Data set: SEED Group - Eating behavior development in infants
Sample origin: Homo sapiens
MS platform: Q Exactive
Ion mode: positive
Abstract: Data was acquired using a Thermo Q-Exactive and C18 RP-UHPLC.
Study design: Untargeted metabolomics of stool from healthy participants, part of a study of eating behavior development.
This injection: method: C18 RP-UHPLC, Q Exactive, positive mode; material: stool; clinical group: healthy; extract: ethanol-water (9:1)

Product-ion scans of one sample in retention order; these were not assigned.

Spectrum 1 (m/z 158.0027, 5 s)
55.9348 25
78.9971 97
97.0075 383
106.9918 484
125.0024 999
128.9505 28
158.0027 22

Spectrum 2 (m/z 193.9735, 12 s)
56.9652 21
58.0655 327
84.9597 55
89.0596 34
107.0490 40
135.0439 999
142.9780 31
153.0272 114
161.9581 20
168.9742 32
169.0222 24
170.9732 45
171.0378 112
174.9854 27
182.9364 53
184.9408 24
184.9690 49
191.9411 250

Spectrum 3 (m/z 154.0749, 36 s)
56.9652 148
59.0495 71
72.9373 69
81.0699 30
84.9597 36
90.9475 26
96.0331 154
105.0384 999
113.9636 142
114.0437 236
125.0535 62
126.0436 47
130.0166 27
131.9740 68
133.0172 73
133.0329 30
134.0593 31
136.0755 36
146.0410 48
149.0122 27
151.0277 52
154.0747 55

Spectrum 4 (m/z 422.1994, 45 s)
138.0549 23
141.0224 27
159.0325 52
185.0119 52
193.0176 23
203.0219 138
221.0334 63
243.9990 24
245.0332 180
253.0037 24
261.1306 115
263.0432 28
267.0002 26
277.0956 145
291.0735 100
305.1562 246
309.0680 23
347.1675 703
348.1720 44
377.1801 96
378.2100 65
422.1999 999

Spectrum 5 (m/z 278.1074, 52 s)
56.9647 24
113.9636 50
114.0550 33
119.0016 26
163.0278 75
189.0434 33
193.0656 26
194.9738 22
207.0562 59
208.9896 999
209.9924 77
213.9230 45
217.1046 22
219.1098 66
227.0228 23
233.0702 69
236.9495 96
236.9842 32
251.0807 41
254.9104 34
259.1149 278
260.1184 60

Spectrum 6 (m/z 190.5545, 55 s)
56.9652 59
72.0811 35
84.9598 146
102.9702 29
103.0389 34
112.0473 21
114.0913 25
117.0385 38
118.0463 49
119.0492 21
123.0441 72
129.0203 43
130.0575 43
137.0598 22
138.0257 20
155.9800 22
156.9990 27
162.0550 999
163.0282 29
163.0585 131
164.9851 37
180.0018 41

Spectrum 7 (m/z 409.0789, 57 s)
141.0222 241
159.0329 231
213.1230 26
217.0453 21
227.0228 137
245.0331 999
246.0363 38
263.0434 205
409.0829 41

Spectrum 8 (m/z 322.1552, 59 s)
263.1355 21
277.0954 93
303.1407 999
304.1441 308
305.1465 26
322.1548 196

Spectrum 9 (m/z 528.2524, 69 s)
51.0389 24
87.0655 26
90.0688 31
138.1652 34
178.0343 33
199.0930 42
244.9221 28
312.1066 30
349.1837 999
350.1890 32
455.2375 522
517.8119 38
528.2532 975

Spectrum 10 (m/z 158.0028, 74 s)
55.9348 37
56.9652 24
78.9971 68
84.9597 39
97.0075 381
106.9918 400
114.9714 21
125.0024 999
128.9506 42
135.9452 24
146.9610 30

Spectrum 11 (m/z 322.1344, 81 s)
163.0273 25
207.0550 35
233.0697 41
251.0795 25
263.1356 44
277.0952 38
299.0908 23
303.1406 999
304.1439 274

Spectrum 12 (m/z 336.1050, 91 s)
56.9651 87
119.0013 67
133.0170 148
151.0277 92
163.0276 324
177.0434 346
189.0431 179
195.0539 69
203.0589 89
207.0540 397
221.0694 237
233.0695 999
234.0730 143
247.0852 186
251.0799 592
252.0834 97
265.0962 64
277.0946 278
290.8959 249
294.9177 171
308.9067 213
336.1064 550

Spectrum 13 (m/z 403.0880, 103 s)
198.9885 24
202.1073 29
243.0146 58
255.0510 22
269.0303 114
313.0562 272
335.0995 35
357.0832 999
358.0860 50

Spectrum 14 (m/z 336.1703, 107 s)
163.0279 23
177.0433 31
207.0559 26
221.0694 24
233.0695 105
234.0727 21
251.0799 57
277.1155 25
290.8961 59
294.9184 30
303.1406 999
304.1441 263
308.9063 43
336.1707 128

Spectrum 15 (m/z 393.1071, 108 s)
71.0857 29
133.0168 52
145.0170 23
149.0234 164
150.0268 87
151.0278 34
163.0276 149
177.0429 109
181.0380 29
189.0432 21
203.0586 36
207.0546 39
221.0695 94
233.0696 95
247.0847 75
251.0800 59
265.0955 27
277.0950 33
291.1116 24
335.1010 300
347.8586 29
393.1093 999

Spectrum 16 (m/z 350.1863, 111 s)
56.9652 17
90.9766 360
119.0014 16
133.0169 53
172.9425 52
177.0432 96
190.9533 38
203.0588 47
217.1043 21
219.0547 30
220.9343 20
221.0695 106
232.9290 18
233.0706 18
261.1305 138
275.1093 21
282.9042 55
291.0740 41
300.9152 20
314.8773 39
327.0775 47
350.1866 999

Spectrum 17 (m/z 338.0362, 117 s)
84.9598 126
232.9790 105
235.0639 162
250.9895 221
253.0745 50
290.8959 35
291.8954 51
297.0100 108
297.0492 59
303.1409 30
305.1457 201
306.1489 31
309.9064 33
314.8810 85
314.9257 36
315.0201 999
315.8843 40
316.0229 59
320.9030 47
332.8930 33
333.0311 960
334.0367 58

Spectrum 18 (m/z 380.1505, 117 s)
135.0230 91
207.0432 274
216.0880 389
233.0692 37
240.0899 36
263.1346 81
277.0956 69
286.0926 208
291.0654 36
303.1415 121
315.0203 312
316.0235 78
319.1364 134
320.1400 217
321.1414 998
322.1446 169
333.0310 339
334.0339 117
361.1473 957
362.1500 302
363.1589 97
380.1484 999

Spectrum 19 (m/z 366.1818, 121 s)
347.1676 999
348.1711 355
349.1733 28
366.1814 347

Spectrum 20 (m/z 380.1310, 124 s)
56.9652 55
133.0170 85
145.0170 60
163.0278 199
177.0433 164
189.0433 175
203.0589 54
207.0543 348
221.0697 123
233.0694 428
234.0730 77
247.0850 94
251.0799 207
265.0944 52
277.0952 797
278.0988 186
291.1112 62
315.0197 68
321.1226 132
333.0314 71
361.1461 113
380.1344 999

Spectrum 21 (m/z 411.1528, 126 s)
163.0276 58
189.0433 52
207.0538 116
233.0694 178
251.0798 92
259.0844 33
277.0951 148
321.1214 139
365.1482 999
366.1516 75
370.8818 21

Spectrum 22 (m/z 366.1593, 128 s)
123.0230 27
137.0388 18
149.0391 24
163.0279 87
189.0432 61
193.0649 112
207.0562 115
233.0697 166
234.0732 27
251.0800 79
259.0844 26
277.0953 125
278.0988 22
305.1561 47
306.1595 49
307.1612 279
308.1646 50
321.1210 89
322.1246 27
347.1675 469
348.1712 155
366.1616 999

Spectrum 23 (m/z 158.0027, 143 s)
55.9348 22
56.9652 39
78.9971 67
83.0856 23
97.0075 387
106.9918 393
114.0149 22
123.0202 23
125.0024 999
128.9505 25

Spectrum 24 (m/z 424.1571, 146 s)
119.0015 65
133.0169 48
135.0230 56
145.0168 48
163.0278 278
177.0433 119
189.0432 186
207.0541 328
221.0694 121
233.0699 477
234.0735 74
247.0847 86
251.0797 245
259.0846 51
277.0952 285
278.0982 61
291.1110 67
321.1215 431
322.1248 114
335.1370 46
365.1519 108
424.1577 999

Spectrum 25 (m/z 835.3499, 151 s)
177.0432 25
207.0537 25
221.0699 26
277.0957 41
335.1005 25
379.1270 138
429.1706 341
437.1329 999
438.1368 78

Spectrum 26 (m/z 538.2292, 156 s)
87.0439 26
89.0597 83
193.0650 23
205.0907 57
227.1043 179
233.0708 27
249.1167 999
250.1193 78
260.0570 21
277.0953 22
317.0209 47
330.1429 716
331.1449 70
479.2459 448

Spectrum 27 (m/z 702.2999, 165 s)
145.0169 25
163.0276 115
189.0433 110
207.0541 198
233.0695 399
251.0799 201
259.0846 40
277.0952 316
303.1107 92
321.1214 86
347.1375 34
365.1480 36
409.1742 37
453.2003 90
497.2265 999
498.2298 83

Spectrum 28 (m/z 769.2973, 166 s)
119.0012 30
145.0169 31
149.0389 26
163.0276 275
181.0377 60
189.0435 205
193.0648 137
207.0548 477
233.0700 837
234.0735 27
251.0798 464
259.0852 72
277.0955 750
303.1108 190
321.1192 208
347.1362 37
365.1472 93
409.1738 126
453.2004 161
497.2262 999
498.2230 35
769.3037 121

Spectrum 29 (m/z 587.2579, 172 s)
119.0015 26
145.0175 36
163.0276 138
181.0379 25
189.0434 136
207.0539 278
233.0695 468
251.0799 230
259.0847 49
277.0952 387
303.1105 76
321.1214 145
347.1374 67
365.1479 57
391.1636 26
409.1750 34
453.2000 38
497.2262 88
541.2527 999
542.2559 90

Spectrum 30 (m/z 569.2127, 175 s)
56.9652 23
133.0170 73
145.0169 21
163.0277 75
177.0433 137
189.0435 59
203.0588 43
207.0539 118
221.0694 98
233.0695 151
247.0847 50
251.0798 68
265.0957 21
277.0954 82
291.0744 22
291.1111 22
321.1215 32
409.1739 23
467.1757 30
511.2066 128
525.2205 21
569.2145 999

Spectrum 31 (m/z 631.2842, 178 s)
100.9910 39
119.0015 46
145.0172 64
163.0277 239
181.0384 47
189.0434 220
207.0539 489
233.0695 739
251.0798 369
259.0851 86
277.0953 594
303.1107 99
321.1217 216
347.1372 75
365.1482 110
391.1638 84
409.1727 35
435.1872 33
497.2262 31
541.2535 90
585.2793 999
586.2839 119

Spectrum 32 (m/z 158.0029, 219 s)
78.9971 107
97.0075 383
106.9918 516
125.0024 999
158.0028 23

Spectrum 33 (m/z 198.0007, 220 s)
56.9652 37
97.0075 25
106.9919 79
125.0024 178
156.9743 75
158.0028 92
172.0519 25
174.9848 999
176.0133 47
179.9901 46
181.0570 34
198.0007 381

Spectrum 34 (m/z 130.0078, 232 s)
56.9652 48
60.9580 20
77.9988 30
78.9971 126
83.0492 24
84.0808 146
86.0063 22
86.0257 30
87.0040 413
88.9525 269
96.0092 39
97.0075 999
106.9630 63
113.9635 130
120.0235 271
124.9735 28
130.0078 29

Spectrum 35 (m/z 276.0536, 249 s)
56.9652 67
69.0701 25
81.0698 20
84.9597 55
87.0441 116
95.0855 20
199.1691 37
207.0325 54
225.0434 772
226.0466 25
229.0383 21
229.0757 54
234.9515 999
235.9514 51
239.0419 27
243.0538 385
247.0848 35
252.9621 80
253.0388 71
257.9674 193
271.0483 30

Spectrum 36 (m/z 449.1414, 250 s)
73.0268 58
80.0527 25
81.0682 36
87.0421 39
89.0576 160
89.0638 41
95.0834 34
102.0653 25
103.0369 28
109.0988 24
115.0730 35
133.0834 89
250.9892 40
287.1318 46
305.1417 172
347.0835 37
367.0882 97
385.0988 390
386.1007 42
403.1096 999
404.1129 79
421.1201 72

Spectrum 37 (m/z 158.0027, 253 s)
78.9971 84
97.0075 379
106.9918 456
125.0024 999

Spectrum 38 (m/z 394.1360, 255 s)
69.0702 33
81.0702 64
89.0595 43
95.0855 49
107.0854 34
116.0706 20
172.9428 51
190.9530 45
195.9584 43
353.1114 147
371.0245 46
371.1204 703
372.1223 56
388.1202 37
389.1306 999
390.1333 78

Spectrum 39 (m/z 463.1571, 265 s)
87.0440 31
89.0597 45
133.0858 28
232.9789 23
241.1111 51
250.9892 39
259.1209 27
301.1464 104
319.1576 246
343.0883 25
361.0992 36
381.1035 99
399.1147 390
400.1176 25
417.1253 999
418.1286 76
435.1359 61

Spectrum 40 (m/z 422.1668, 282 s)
81.0686 26
95.0839 20
107.0840 20
147.1169 35
277.0069 24
363.1282 25
381.1404 198
390.1447 22
399.1512 777
400.1539 71
417.1619 999
418.1654 83

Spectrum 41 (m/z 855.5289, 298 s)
89.0596 23
355.2623 50
393.2116 23
411.2202 69
429.2314 85
447.2462 999
448.2505 106
465.2520 689
466.2549 66
483.2638 35

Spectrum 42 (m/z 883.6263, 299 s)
431.2764 134
475.3390 999
476.3423 105

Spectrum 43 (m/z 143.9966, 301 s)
56.9652 126
70.0128 162
79.0180 999
80.0159 22
81.0143 26
84.9597 485
88.0231 438
97.0075 31
102.9701 108
120.0235 127
120.9807 48
121.9660 91
122.0191 69

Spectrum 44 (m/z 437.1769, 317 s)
69.0338 56
79.0542 25
95.0854 39
243.1221 25
337.1114 34
355.1248 27
373.1352 232
391.1460 999
392.1493 71
396.1511 48
409.1567 114
414.1627 168
432.1738 59

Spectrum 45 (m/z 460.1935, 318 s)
162.1123 26
337.1113 33
373.1351 205
391.1458 999
392.1490 81
396.1510 63
409.1562 93
414.1617 196

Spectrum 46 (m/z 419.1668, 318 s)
337.1115 56
355.1232 28
364.1300 53
373.1353 556
374.1369 38
382.1406 42
391.1460 999
392.1490 72
396.1510 21
409.1564 94
414.1618 57

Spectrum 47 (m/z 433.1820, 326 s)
81.0700 20
95.0854 23
119.0854 23
177.0907 24
351.1275 52
369.1397 75
378.1458 47
386.1424 23
387.1510 647
387.6523 42
388.1548 47
405.1616 999
406.1649 81
410.1681 24
423.1718 122
428.1779 54

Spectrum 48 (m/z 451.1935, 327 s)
351.1275 38
369.1400 35
387.1508 293
388.1539 25
405.1613 999
406.1650 78
410.1659 55
423.1728 122
428.1784 170
446.1911 52

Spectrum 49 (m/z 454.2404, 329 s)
56.9652 404
283.1937 31
285.2096 20
301.2043 46
303.2194 30
331.1596 38
349.1717 218
367.1825 999
368.1862 62
385.1929 299
387.1509 45
387.6526 20
390.1974 46
403.2038 23
407.1607 45

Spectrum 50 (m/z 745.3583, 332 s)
89.0596 21
107.0853 23
149.1323 50
232.9789 48
250.9892 87
351.1309 32
351.1774 38
357.1471 28
387.1508 188
405.1615 999
406.1646 89
411.1983 121
423.1719 121
428.1780 26
429.1768 21
447.1879 38
583.3483 57
601.3592 132
602.3625 22

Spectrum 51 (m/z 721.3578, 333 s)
89.0597 33
232.9787 42
250.9895 79
351.1272 36
369.1378 20
387.1510 206
405.1617 999
406.1652 68
423.1723 122
447.1873 42
583.3488 74
601.3599 153
602.3622 24
619.3698 23
699.3289 44

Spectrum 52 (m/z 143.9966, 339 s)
56.9652 121
70.0128 163
79.0180 999
81.0144 23
84.9597 492
88.0231 471
102.9701 108
120.0235 29
120.9807 47
121.9660 85
122.0191 28

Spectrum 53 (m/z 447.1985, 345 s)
81.0699 46
93.0697 27
95.0854 51
107.0855 28
109.1011 37
119.0855 21
121.1010 36
135.1166 30
151.0753 37
165.0909 62
166.0940 32
249.1846 53
365.1435 64
383.1559 95
392.1604 66
401.1667 671
401.6683 40
402.1712 47
419.1772 999
420.1807 81
437.1877 120
442.1933 43

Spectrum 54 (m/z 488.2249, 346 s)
365.1429 54
383.1553 59
401.1667 501
402.1696 41
419.1771 999
420.1803 83
424.1823 61
437.1876 93
442.1929 131

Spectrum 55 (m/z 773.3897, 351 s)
89.0596 43
133.0856 23
232.9787 50
250.9894 90
365.1428 41
383.1551 28
401.1666 280
402.1690 24
419.1772 999
420.1807 72
437.1874 120
442.1940 20
461.2030 34
611.3793 66
629.3908 116

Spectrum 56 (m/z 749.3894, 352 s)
87.0440 28
89.0597 77
133.0857 42
232.9786 42
250.9894 84
365.1424 47
383.1549 44
401.1665 386
419.1771 999
420.1813 70
437.1876 119
443.1919 30
461.2029 38
611.3797 78
629.3906 131
727.3640 31

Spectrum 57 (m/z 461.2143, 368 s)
71.0857 24
81.0700 48
89.0596 50
95.0854 43
107.0854 22
109.1012 33
121.1008 26
133.0860 23
133.1013 21
203.1795 35
379.1590 79
397.1720 128
406.1801 41
406.6812 22
415.1826 861
415.6830 30
416.1876 72
433.1930 999
434.1962 87
438.1987 23
451.2033 115
456.2099 38

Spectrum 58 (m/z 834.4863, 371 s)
87.0441 25
89.0597 66
119.0014 20
133.0858 45
163.0278 125
189.0434 77
207.0540 158
233.0695 170
251.0804 96
277.0953 86
737.5024 999
738.5047 125

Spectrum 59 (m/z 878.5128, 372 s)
87.0440 29
89.0597 81
119.0018 27
133.0858 47
163.0276 123
189.0430 76
207.0540 164
233.0695 192
234.0729 21
251.0798 102
277.0952 84
781.5279 999
782.5323 152
